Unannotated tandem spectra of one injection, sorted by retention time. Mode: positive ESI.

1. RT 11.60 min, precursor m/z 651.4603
<mzs>651.464 648.487 649.233 649.413 317.210 365.223 649.448 293.134 415.200 161.129 507.367 425.260 285.176 165.163</mzs>
<intensities>1.000 0.203 0.164 0.155 0.148 0.135 0.131 0.129 0.129 0.119 0.105 0.103 0.100 0.093</intensities>

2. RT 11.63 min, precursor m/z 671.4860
<mzs>671.486 669.470 345.240 333.203 349.143 335.216 668.464 669.352 389.231 346.242 391.243 334.210 145.104 203.034</mzs>
<intensities>1.000 0.263 0.108 0.103 0.103 0.099 0.064 0.041 0.036 0.035 0.032 0.030 0.023 0.022</intensities>

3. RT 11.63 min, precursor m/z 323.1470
<mzs>323.145 241.049 239.070 271.097 281.080 253.087 213.056 155.082 299.084 297.109 255.071 185.062 199.072 123.041</mzs>
<intensities>1.000 0.482 0.465 0.404 0.350 0.222 0.191 0.157 0.146 0.133 0.122 0.118 0.114 0.107</intensities>

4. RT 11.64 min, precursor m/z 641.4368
<mzs>641.438 159.117 329.173 181.082 337.258 385.195 237.144 639.333 639.550 148.087 639.472 313.269 417.286 211.134</mzs>
<intensities>1.000 0.178 0.178 0.140 0.140 0.126 0.122 0.122 0.116 0.112 0.106 0.094 0.094 0.092</intensities>

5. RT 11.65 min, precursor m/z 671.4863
<mzs>671.487 669.468 333.203 349.146 389.227 668.462 345.241 334.209 350.145 390.240 121.102 161.131 259.095 243.168</mzs>
<intensities>1.000 0.275 0.127 0.083 0.047 0.047 0.039 0.032 0.021 0.021 0.020 0.020 0.020 0.019</intensities>

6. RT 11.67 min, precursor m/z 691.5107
<mzs>691.513 689.501 688.497 379.247 255.063 435.264 689.349 135.118 95.084 687.490 597.464 295.158 435.322 629.465</mzs>
<intensities>1.000 0.333 0.170 0.089 0.065 0.059 0.053 0.049 0.049 0.046 0.045 0.044 0.043 0.042</intensities>

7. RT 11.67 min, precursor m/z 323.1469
<mzs>323.147 281.077 241.050 239.066 271.094 297.109 299.092 213.051 211.074 183.077 265.094 277.213 282.079 179.107</mzs>
<intensities>1.000 0.801 0.522 0.507 0.321 0.292 0.184 0.179 0.177 0.164 0.154 0.145 0.137 0.135</intensities>

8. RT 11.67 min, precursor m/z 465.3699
<mzs>465.370 427.360 463.366 463.227 83.083 149.093 428.359 421.007 139.147 369.711 181.083 338.175 445.381 133.097</mzs>
<intensities>1.000 0.335 0.076 0.075 0.073 0.072 0.064 0.062 0.061 0.059 0.055 0.050 0.050 0.049</intensities>

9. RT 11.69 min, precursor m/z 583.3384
<mzs>583.338 581.332 265.082 512.264 327.153 581.430 266.088 193.107 209.078 545.381 580.387 497.227 229.078 240.101</mzs>
<intensities>1.000 0.200 0.181 0.131 0.103 0.079 0.076 0.064 0.062 0.061 0.061 0.060 0.059 0.058</intensities>

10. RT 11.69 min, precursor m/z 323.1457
<mzs>323.145 281.078 239.070 241.049 139.989 282.088 243.061 235.126 321.204 297.112 185.062 255.060 201.051 321.152</mzs>
<intensities>1.000 0.503 0.215 0.211 0.207 0.178 0.166 0.139 0.139 0.133 0.121 0.121 0.113 0.111</intensities>

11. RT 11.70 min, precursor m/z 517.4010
<mzs>517.399 259.095 515.250 257.085 215.037 515.398 181.086 197.130 123.115 161.141 260.101 177.015 237.113 252.173</mzs>
<intensities>1.000 0.121 0.074 0.067 0.045 0.039 0.036 0.034 0.032 0.031 0.031 0.031 0.029 0.029</intensities>

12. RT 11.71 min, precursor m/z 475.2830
<mzs>313.144 251.068 475.288 257.081 314.144 215.034 215.071 315.151 258.080 229.091 245.079 473.237 473.351 201.055</mzs>
<intensities>1.000 0.221 0.172 0.172 0.169 0.144 0.083 0.082 0.078 0.071 0.067 0.066 0.061 0.057</intensities>

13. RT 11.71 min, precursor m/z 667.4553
<mzs>667.457 335.216 345.239 664.513 665.506 349.137 337.268 387.213 81.067 313.140 243.170 385.206 131.085 331.186</mzs>
<intensities>1.000 0.393 0.344 0.218 0.193 0.179 0.129 0.114 0.110 0.107 0.102 0.102 0.095 0.091</intensities>

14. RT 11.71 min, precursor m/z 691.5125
<mzs>691.510 689.493 688.484 349.194 123.041 324.116 197.075 688.416 187.006 193.121 281.075 313.269 517.346 379.254</mzs>
<intensities>1.000 0.752 0.151 0.141 0.106 0.097 0.068 0.064 0.058 0.058 0.052 0.052 0.050 0.049</intensities>

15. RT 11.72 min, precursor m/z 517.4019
<mzs>517.401 259.098 123.082 229.051 341.318 257.077 145.104 189.061 366.714 515.320 309.120 325.167 347.251 225.087</mzs>
<intensities>1.000 0.134 0.068 0.052 0.051 0.048 0.047 0.043 0.043 0.043 0.042 0.039 0.039 0.038</intensities>

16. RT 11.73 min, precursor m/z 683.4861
<mzs>683.485 229.084 680.559 333.209 680.509 157.100 115.088 197.078 681.506 681.480 534.486 177.096 351.286 313.140</mzs>
<intensities>1.000 0.335 0.215 0.150 0.126 0.109 0.102 0.102 0.096 0.091 0.088 0.087 0.087 0.085</intensities>

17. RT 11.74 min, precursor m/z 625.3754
<mzs>625.375 623.358 137.056 497.426 119.086 313.276 623.479 229.086 367.178 623.012 622.389 211.097 223.096 314.283</mzs>
<intensities>1.000 0.050 0.021 0.018 0.014 0.014 0.011 0.011 0.010 0.009 0.009 0.009 0.008 0.008</intensities>

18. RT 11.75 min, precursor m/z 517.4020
<mzs>517.404 259.100 515.247 313.147 243.074 250.156 269.102 515.402 239.120 250.268 121.066 95.083 215.037 499.398</mzs>
<intensities>1.000 0.328 0.118 0.108 0.101 0.092 0.092 0.089 0.080 0.078 0.073 0.071 0.071 0.069</intensities>

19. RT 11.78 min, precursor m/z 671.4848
<mzs>671.488 335.217 669.478 391.248 333.198 337.266 229.085 349.139 653.486 569.326 336.221 428.313 669.333 171.113</mzs>
<intensities>1.000 0.129 0.089 0.079 0.066 0.050 0.036 0.032 0.031 0.028 0.025 0.025 0.025 0.024</intensities>

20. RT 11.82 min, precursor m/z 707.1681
<mzs>707.168 276.267 705.487 705.382 530.504 704.484 294.277 704.308 577.516 533.508 121.099 703.532 548.509 264.274</mzs>
<intensities>1.000 0.745 0.302 0.183 0.180 0.168 0.148 0.141 0.134 0.125 0.110 0.107 0.101 0.097</intensities>

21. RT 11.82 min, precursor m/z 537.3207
<mzs>537.321 535.397 281.082 275.158 257.078 299.085 534.239 381.208 233.118 535.303 307.138 282.272 194.125 217.123</mzs>
<intensities>1.000 0.868 0.376 0.120 0.082 0.075 0.066 0.065 0.064 0.063 0.061 0.056 0.049 0.049</intensities>

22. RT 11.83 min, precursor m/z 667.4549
<mzs>667.457 331.188 387.216 313.144 389.236 332.190 345.238 81.032 664.492 311.304 665.463 349.136 337.278 239.093</mzs>
<intensities>1.000 0.274 0.121 0.097 0.083 0.067 0.061 0.057 0.053 0.042 0.042 0.036 0.034 0.033</intensities>

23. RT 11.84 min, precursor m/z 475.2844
<mzs>257.081 475.284 313.145 251.068 258.082 215.034 203.035 314.149 269.075 229.092 239.067 204.036 161.129 419.219</mzs>
<intensities>1.000 0.536 0.392 0.388 0.201 0.186 0.182 0.157 0.153 0.119 0.116 0.110 0.108 0.097</intensities>

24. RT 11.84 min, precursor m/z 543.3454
<mzs>257.080 313.143 475.286 258.084 314.147 215.033 203.033 215.071 476.289 229.085 239.070 315.158 217.050 419.224</mzs>
<intensities>1.000 0.682 0.246 0.216 0.170 0.141 0.113 0.100 0.087 0.071 0.063 0.059 0.052 0.050</intensities>

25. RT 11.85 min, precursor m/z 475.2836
<mzs>257.081 313.142 251.070 419.222 229.091 473.361 473.250 258.078 201.088 473.393 269.078 203.039 259.095 189.055</mzs>
<intensities>1.000 0.399 0.337 0.171 0.113 0.096 0.090 0.078 0.075 0.070 0.064 0.063 0.063 0.059</intensities>

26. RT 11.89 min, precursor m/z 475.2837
<mzs>257.080 251.069 313.142 269.078 475.285 431.384 215.071 429.360 314.143 229.053 130.089 190.056 473.400 473.363</mzs>
<intensities>1.000 0.719 0.613 0.359 0.348 0.297 0.277 0.223 0.215 0.195 0.191 0.184 0.180 0.176</intensities>

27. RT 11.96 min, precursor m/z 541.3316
<mzs>313.143 381.206 541.335 257.081 314.146 161.131 382.209 297.111 281.078 271.096 475.284 315.149 203.032 215.033</mzs>
<intensities>1.000 0.387 0.348 0.258 0.177 0.155 0.136 0.121 0.114 0.100 0.070 0.068 0.055 0.054</intensities>

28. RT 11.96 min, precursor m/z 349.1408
<mzs>349.141 347.206 199.119 133.060 144.112 177.055 303.181 123.071 291.169 137.058 289.138 227.073 233.120 312.133</mzs>
<intensities>1.000 0.072 0.042 0.038 0.038 0.038 0.036 0.032 0.032 0.031 0.031 0.030 0.030 0.027</intensities>

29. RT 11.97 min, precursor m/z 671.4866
<mzs>671.487 333.203 669.469 389.229 669.376 334.208 349.139 345.239 339.287 390.232 335.125 109.106 95.086 613.444</mzs>
<intensities>1.000 0.124 0.092 0.062 0.047 0.046 0.023 0.016 0.016 0.014 0.011 0.010 0.009 0.007</intensities>

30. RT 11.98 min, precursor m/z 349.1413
<mzs>349.140 347.187 347.145 265.145 165.097 135.079 211.998 237.008 123.041 249.958 293.202 244.174 259.079 153.082</mzs>
<intensities>1.000 0.131 0.097 0.077 0.074 0.064 0.064 0.059 0.057 0.057 0.057 0.055 0.055 0.054</intensities>

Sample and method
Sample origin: Citrus sinensis
Acquired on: maXis 4G
Preparation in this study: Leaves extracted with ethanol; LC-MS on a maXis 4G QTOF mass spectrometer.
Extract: ethanol
Method: maXis 4G LC-MS
Material: leaf
Study: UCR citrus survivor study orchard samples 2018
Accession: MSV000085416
